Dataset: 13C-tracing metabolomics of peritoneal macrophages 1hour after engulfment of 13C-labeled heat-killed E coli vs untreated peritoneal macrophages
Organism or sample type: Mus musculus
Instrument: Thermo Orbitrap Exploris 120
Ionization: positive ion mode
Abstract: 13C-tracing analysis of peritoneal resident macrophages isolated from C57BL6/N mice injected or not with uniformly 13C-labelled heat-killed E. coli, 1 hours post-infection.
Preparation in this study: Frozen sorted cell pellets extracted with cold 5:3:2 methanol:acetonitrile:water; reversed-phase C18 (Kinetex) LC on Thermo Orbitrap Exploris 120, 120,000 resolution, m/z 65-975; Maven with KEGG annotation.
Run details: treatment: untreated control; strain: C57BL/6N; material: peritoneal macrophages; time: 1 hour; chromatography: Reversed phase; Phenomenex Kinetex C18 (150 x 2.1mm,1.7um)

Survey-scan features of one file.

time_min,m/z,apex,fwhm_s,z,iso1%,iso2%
0.56,102.970,1.7e5,2,-,-,-
0.56,82.019,1.7e5,1,-,-,-
0.56,213.577,1.7e5,1,-,-,-
0.56,111.043,1.6e5,2,-,-,-
0.56,145.000,1.6e5,2,-,-,-
0.56,250.939,1.4e5,2,-,-,-
0.56,119.547,1.4e5,2,-,-,-
0.56,116.002,1.3e5,2,-,-,-
0.56,96.553,1.3e5,2,-,-,-
0.56,100.029,1.3e5,2,-,-,-
0.56,122.547,1.3e5,2,-,-,-
0.56,147.990,1.1e5,2,-,-,-
0.56,92.024,1.1e5,2,-,-,-
0.56,109.579,1.1e5,1,-,-,-
0.56,88.525,9.6e4,2,-,-,-
0.56,234.145,9.4e4,1,-,-,-
0.56,265.903,9.1e4,2,-,-,-
0.56,74.096,8.8e4,2,-,-,-
0.56,113.084,7.3e4,2,-,-,-
0.56,307.954,7.0e4,2,-,-,-
0.57,111.039,8.6e5,2,-,-,-
0.57,204.134,3.0e5,2,-,-,-
0.57,130.086,2.5e5,1,-,-,-
0.57,102.571,1.8e5,1,-,-,-
0.57,117.576,1.5e5,1,-,-,-
0.57,111.541,1.2e5,1,-,-,-
0.57,108.537,6.9e4,1,-,-,-
0.57,147.113,1.4e6,2,-,-,-
0.57,133.097,5.2e5,1,-,-,-
0.57,325.092,3.5e5,1,-,-,-
0.57,116.071,1.5e5,1,-,-,-
0.57,218.223,1.2e5,3,-,-,-
0.57,115.087,8.1e4,1,-,-,-
0.57,152.947,8.0e5,1,-,-,-
0.57,245.186,3.8e5,2,-,-,-
0.57,156.077,3.7e5,2,-,-,-
0.57,170.958,3.1e5,1,-,-,-
0.57,134.069,2.1e5,2,-,-,-
0.57,146.165,1.5e5,4,-,-,-
0.57,204.207,8.9e4,2,-,-,-
0.57,133.134,6.7e4,2,-,-,-
0.58,424.897,1.2e6,1,-,-,-
0.58,272.944,9.6e5,1,-,-,-
0.58,492.884,8.5e5,1,-,-,-
0.58,560.872,6.9e5,1,-,-,-
0.58,628.859,6.3e5,1,-,-,-
0.58,696.847,6.2e5,1,-,-,-
0.58,408.919,5.5e5,1,-,-,-
0.58,204.957,5.4e5,1,-,-,-
0.58,340.932,5.2e5,1,-,-,-
0.58,476.907,4.6e5,1,-,-,-
0.58,764.834,4.6e5,1,-,-,-
0.58,612.882,3.7e5,1,-,-,-
0.58,832.822,3.5e5,1,-,-,-
0.58,544.894,2.9e5,2,-,-,-
0.58,304.896,2.9e5,1,-,-,-
0.58,741.836,2.3e5,1,-,-,-
0.58,440.871,2.3e5,2,-,-,-
0.58,191.077,2.2e5,2,-,-,-
0.58,680.869,2.1e5,1,-,-,-
0.58,900.809,2.0e5,1,-,-,-
0.58,508.858,1.9e5,1,-,-,-
0.58,193.974,1.9e5,1,-,-,-
0.58,748.857,1.9e5,1,-,-,-
0.58,372.883,1.5e5,1,-,-,-
0.58,576.846,1.5e5,1,-,-,-
0.58,253.910,1.4e5,2,-,-,-
0.58,169.095,1.3e5,1,-,-,-
0.58,848.795,1.1e5,1,-,-,-
0.58,780.808,9.4e4,1,-,-,-
0.58,155.079,8.7e4,2,-,-,-
0.58,884.832,8.0e4,1,-,-,-
0.58,202.078,1.2e6,85,-,-,-
0.58,665.861,4.0e5,1,-,-,-
0.58,188.176,3.8e5,2,-,-,-
0.58,733.848,3.7e5,1,-,-,-
0.58,699.855,3.4e5,1,-,-,-
0.58,767.842,3.1e5,1,-,-,-
0.58,801.836,2.7e5,1,-,-,-
0.58,835.830,2.7e5,1,-,-,-
0.58,631.868,2.5e5,1,-,-,-
0.58,775.830,2.4e5,1,-,-,-
0.58,707.842,2.4e5,1,-,-,-
0.58,177.061,2.1e5,1,-,-,-
0.58,843.816,1.9e5,1,-,-,-
0.58,869.824,1.9e5,1,-,-,-
0.58,673.848,1.8e5,1,-,-,-
0.58,903.818,1.7e5,1,-,-,-
0.58,809.823,1.7e5,1,-,-,-
0.58,639.854,1.5e5,1,-,-,-
0.58,89.107,1.4e5,3,-,-,-
0.58,72.081,1.4e5,1,-,-,-
0.58,644.833,1.3e5,2,-,-,-
0.58,877.811,1.3e5,1,-,-,-
0.58,937.811,1.3e5,1,-,-,-
0.58,712.820,1.2e5,1,-,-,-
0.58,313.036,1.2e5,1,-,-,-
0.58,327.052,1.1e5,1,-,-,-
0.58,657.873,1.1e5,1,-,-,-
0.58,700.357,9.8e4,1,-,-,-
